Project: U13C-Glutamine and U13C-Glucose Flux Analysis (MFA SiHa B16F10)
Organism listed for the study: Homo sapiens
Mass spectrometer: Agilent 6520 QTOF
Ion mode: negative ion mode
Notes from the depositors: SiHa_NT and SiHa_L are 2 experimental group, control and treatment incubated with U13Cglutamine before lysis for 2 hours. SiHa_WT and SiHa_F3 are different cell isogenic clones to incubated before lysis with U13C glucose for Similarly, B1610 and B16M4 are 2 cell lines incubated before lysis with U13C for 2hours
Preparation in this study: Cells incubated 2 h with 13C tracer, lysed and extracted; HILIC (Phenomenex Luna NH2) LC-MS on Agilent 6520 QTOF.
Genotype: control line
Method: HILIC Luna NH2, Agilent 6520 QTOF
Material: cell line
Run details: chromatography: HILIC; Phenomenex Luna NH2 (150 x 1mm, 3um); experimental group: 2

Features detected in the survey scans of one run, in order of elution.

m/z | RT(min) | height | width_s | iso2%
70.060 | 16.12 | 1.5e3 | 20 | -
190.020 | 16.12 | 1.1e3 | 25 | -
71.016 | 16.14 | 1.9e3 | 21 | -
158.951 | 16.14 | 1.4e3 | 13 | -
204.916 | 16.15 | 2.3e3 | 16 | -
112.042 | 16.15 | 2.2e3 | 29 | -
663.082 | 16.15 | 1.6e3 | 19 | -
657.064 | 16.15 | 1.3e3 | 21 | -
636.081 | 16.17 | 2.8e3 | 19 | -
233.051 | 16.17 | 2.3e3 | 11 | -
655.057 | 16.17 | 1.8e3 | 18 | -
643.105 | 16.17 | 1.1e3 | 21 | -
633.073 | 16.19 | 3.7e3 | 22 | -
639.094 | 16.19 | 3.4e3 | 19 | -
635.080 | 16.19 | 3.2e3 | 17 | -
609.084 | 16.19 | 1.7e3 | 14 | -
302.535 | 16.19 | 1.7e3 | 13 | -
305.544 | 16.19 | 1.5e3 | 22 | -
253.023 | 16.19 | 1.4e3 | 12 | -
195.941 | 16.19 | 1.2e3 | 56 | -
74.027 | 16.19 | 1.2e3 | 10 | -
305.049 | 16.20 | 1.8e3 | 18 | -
638.090 | 16.20 | 1.8e3 | 18 | -
632.069 | 16.20 | 1.1e3 | 18 | -
621.123 | 16.22 | 1.8e3 | 8 | -
656.059 | 16.22 | 1.8e3 | 18 | -
661.075 | 16.22 | 1.5e3 | 19 | -
650.041 | 16.22 | 1.5e3 | 17 | -
275.104 | 16.22 | 1.3e3 | 20 | -
620.105 | 16.24 | 3.2e3 | 13 | -
628.058 | 16.24 | 2.9e3 | 20 | -
641.101 | 16.24 | 2.9e3 | 19 | -
358.884 | 16.24 | 1.2e3 | 31 | -
396.869 | 16.24 | 1.2e3 | 12 | -
193.050 | 16.25 | 1.7e3 | 13 | -
594.054 | 16.25 | 1.5e3 | 16 | -
247.045 | 16.25 | 1.4e3 | 7 | -
276.940 | 16.25 | 1.3e3 | 43 | -
658.065 | 16.25 | 1.3e3 | 16 | -
258.922 | 16.27 | 3.3e3 | 75 | -
